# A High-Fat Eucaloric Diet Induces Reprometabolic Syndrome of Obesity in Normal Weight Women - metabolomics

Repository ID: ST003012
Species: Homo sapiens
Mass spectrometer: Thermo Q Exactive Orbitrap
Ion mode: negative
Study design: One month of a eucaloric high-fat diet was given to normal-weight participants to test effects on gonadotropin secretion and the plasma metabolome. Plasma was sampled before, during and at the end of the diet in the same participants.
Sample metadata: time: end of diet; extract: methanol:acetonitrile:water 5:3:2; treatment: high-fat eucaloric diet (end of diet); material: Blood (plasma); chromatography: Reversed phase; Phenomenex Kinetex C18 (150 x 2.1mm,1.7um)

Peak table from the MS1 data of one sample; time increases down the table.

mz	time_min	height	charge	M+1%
373.278	2.41	5.4e4	-	-
455.269	2.41	4.1e5	-	-
275.202	2.41	2.6e5	-	-
463.344	2.41	1.8e5	-	-
361.278	2.41	1.4e5	-	-
752.554	2.41	8.8e4	-	-
472.260	2.41	5.8e4	-	-
135.944	2.41	5.1e4	-	-
779.518	2.42	2.2e5	1	61
527.254	2.42	1.8e5	-	-
582.378	2.42	6.3e4	-	-
80.024	2.43	4.4e5	-	-
299.259	2.43	4.0e5	1	20
94.040	2.43	2.7e5	-	-
93.044	2.43	2.0e5	-	-
169.061	2.43	8.8e4	-	-
293.213	2.43	8.4e4	-	-
116.932	2.43	7.9e4	-	-
84.020	2.43	7.6e4	-	-
319.143	2.43	6.6e4	-	-
85.028	2.43	5.2e4	-	-
396.348	2.43	6.9e4	-	-
456.271	2.44	1.4e5	-	-
389.344	2.44	5.8e4	-	-
168.077	2.44	6.3e4	-	-
299.202	2.45	1.4e5	-	-
165.040	2.46	3.2e5	-	-
223.028	2.46	1.9e5	-	-
240.059	2.46	1.4e5	-	-
199.062	2.46	1.4e5	-	-
291.112	2.46	1.2e5	-	-
282.111	2.46	1.2e5	-	-
207.088	2.46	1.1e5	-	-
244.084	2.46	1.1e5	-	-
148.087	2.46	1.0e5	-	-
507.122	2.46	8.4e4	-	-
281.127	2.46	8.2e4	-	-
253.084	2.46	8.0e4	-	-
267.100	2.46	7.7e4	-	-
885.551	2.46	6.2e4	-	-
142.019	2.46	6.1e4	-	-
418.344	2.46	6.1e4	-	-
313.239	2.46	5.8e4	-	-
525.202	2.46	4.1e5	1	41
555.482	2.46	2.0e5	-	-
492.282	2.46	1.6e5	-	-
483.369	2.46	1.4e5	-	-
409.263	2.46	1.2e5	-	-
389.258	2.46	1.2e5	-	-
389.289	2.46	1.0e5	-	-
241.057	2.46	9.7e4	-	-
417.303	2.46	9.1e4	-	-
293.173	2.46	7.5e4	-	-
392.292	2.46	6.7e4	-	-
535.407	2.46	6.1e4	-	-
528.256	2.46	5.9e4	-	-
408.268	2.47	5.0e5	-	-
377.274	2.48	1.2e5	-	-
341.270	2.48	9.0e4	-	-
582.378	2.48	7.7e4	-	-
102.955	2.48	5.9e4	-	-
481.303	2.48	9.4e4	-	-
123.030	2.48	5.2e4	-	-
509.261	2.49	1.4e5	-	-
457.354	2.49	1.0e5	-	-
134.046	2.49	6.4e4	-	-
143.070	2.49	7.5e4	-	-
472.260	2.49	6.1e4	-	-
672.353	2.49	4.8e4	-	-
106.036	2.50	2.0e5	-	-
116.924	2.50	8.9e4	-	-
792.580	2.50	6.1e4	-	-
263.105	2.50	5.3e4	-	-
124.014	2.51	1.1e5	-	-
156.990	2.51	7.1e4	-	-
441.359	2.52	8.4e4	-	-
517.390	2.52	2.0e5	-	-
465.359	2.52	1.5e5	1	39
437.328	2.52	1.2e5	-	-
116.931	2.52	7.6e4	-	-
785.671	2.52	6.9e4	-	-
724.529	2.52	5.8e4	-	-
685.491	2.53	5.1e5	1	57
359.221	2.53	1.6e5	-	-
446.242	2.53	1.2e5	-	-
431.318	2.53	9.2e4	-	-
137.054	2.53	9.0e4	-	-
112.039	2.53	8.9e4	-	-
451.344	2.53	8.2e4	-	-
551.363	2.53	7.0e4	-	-
467.374	2.53	6.4e4	-	-
323.223	2.54	4.6e5	1	25
345.205	2.54	3.8e5	1	30
373.206	2.54	2.0e5	-	-
268.132	2.54	1.2e5	-	-
162.086	2.54	9.3e4	-	-
238.110	2.54	9.0e4	-	-
307.143	2.54	8.0e4	-	-
148.087	2.54	7.9e4	-	-
126.030	2.54	7.9e4	-	-
69.304	2.54	7.9e4	-	-
240.089	2.54	7.4e4	-	-
139.061	2.54	7.4e4	-	-
101.034	2.54	7.4e4	-	-
735.507	2.54	2.1e5	1	45
393.302	2.54	8.4e4	-	-
510.263	2.54	5.1e4	-	-
657.529	2.55	2.6e5	1	47
171.102	2.55	2.3e5	-	-
395.221	2.55	1.5e5	-	-
489.359	2.55	9.7e4	-	-
752.554	2.55	5.9e4	-	-
239.202	2.55	2.7e5	-	-
113.071	2.55	7.3e4	-	-
419.317	2.55	6.6e4	-	-
96.044	2.55	6.6e4	-	-
84.019	2.55	6.3e4	-	-
227.105	2.56	5.1e5	-	-
175.098	2.56	2.3e5	-	-
132.039	2.56	1.3e5	-	-
443.317	2.56	1.3e5	-	-
250.085	2.56	1.1e5	-	-
213.078	2.56	1.1e5	-	-
657.336	2.56	1.0e5	-	-
208.062	2.56	9.8e4	-	-
226.093	2.56	9.4e4	-	-
292.132	2.56	9.2e4	-	-
258.100	2.56	9.0e4	-	-
232.084	2.56	8.9e4	-	-
199.062	2.56	8.9e4	-	-
147.075	2.56	8.8e4	-	-
205.966	2.56	8.8e4	-	-
270.111	2.56	8.7e4	-	-
276.101	2.56	8.5e4	-	-
185.046	2.56	7.9e4	-	-
491.375	2.56	7.7e4	-	-
213.097	2.56	6.7e4	-	-
831.677	2.56	6.4e4	-	-
268.096	2.56	5.9e4	-	-
313.239	2.57	9.7e4	-	-
281.249	2.57	1.9e5	-	-
157.086	2.57	1.2e5	-	-
617.483	2.57	7.6e4	-	-
598.371	2.58	1.2e5	-	-
535.404	2.58	9.9e4	-	-
545.265	2.58	4.8e4	-	-
104.024	2.58	5.0e5	-	-
90.008	2.58	4.5e5	-	-
80.024	2.58	4.0e5	-	-
94.040	2.58	2.8e5	-	-
89.013	2.58	2.2e5	-	-
93.027	2.58	1.1e5	-	-
137.082	2.58	6.4e4	-	-
126.066	2.58	5.4e4	-	-
399.275	2.59	1.4e5	-	-
190.109	2.59	9.0e4	-	-
311.296	2.60	3.1e5	1	24
413.291	2.60	2.0e5	-	-
265.218	2.60	1.6e5	-	-
116.924	2.60	1.2e5	-	-
305.198	2.60	6.8e4	-	-
419.317	2.61	7.8e4	-	-
248.080	2.61	7.7e4	-	-
437.328	2.61	7.5e4	-	-
347.263	2.61	7.3e4	-	-
235.074	2.61	6.6e4	-	-
520.394	2.61	5.2e5	-	-
389.336	2.61	2.0e5	-	-
688.582	2.61	1.1e5	-	-
521.389	2.61	1.1e5	-	-
129.975	2.61	8.8e4	-	-
244.084	2.61	7.2e4	-	-
795.575	2.61	6.5e4	-	-
421.300	2.61	6.0e4	-	-
375.319	2.62	1.2e5	-	-
389.344	2.62	7.5e4	-	-
418.344	2.62	5.3e4	-	-
792.552	2.62	5.2e4	-	-
90.008	2.62	3.5e5	-	-
75.007	2.62	1.2e5	-	-
389.331	2.62	1.1e5	-	-
633.529	2.63	4.2e5	1	46
371.220	2.63	2.2e5	-	-
711.507	2.63	1.6e5	1	50
103.039	2.63	1.0e5	-	-
399.221	2.63	9.3e4	-	-
174.886	2.63	6.2e4	-	-
291.233	2.63	8.5e4	-	-
551.363	2.63	6.5e4	-	-
273.207	2.64	5.3e5	-	-
635.475	2.64	4.8e5	1	38
323.190	2.64	2.9e5	-	-
309.205	2.64	2.7e5	-	-
287.223	2.64	1.7e5	-	-
116.931	2.64	1.4e5	-	-
375.314	2.64	9.7e4	-	-
779.573	2.64	8.8e4	-	-
367.120	2.64	7.1e4	-	-
465.307	2.64	5.6e4	-	-
724.529	2.64	4.6e4	-	-
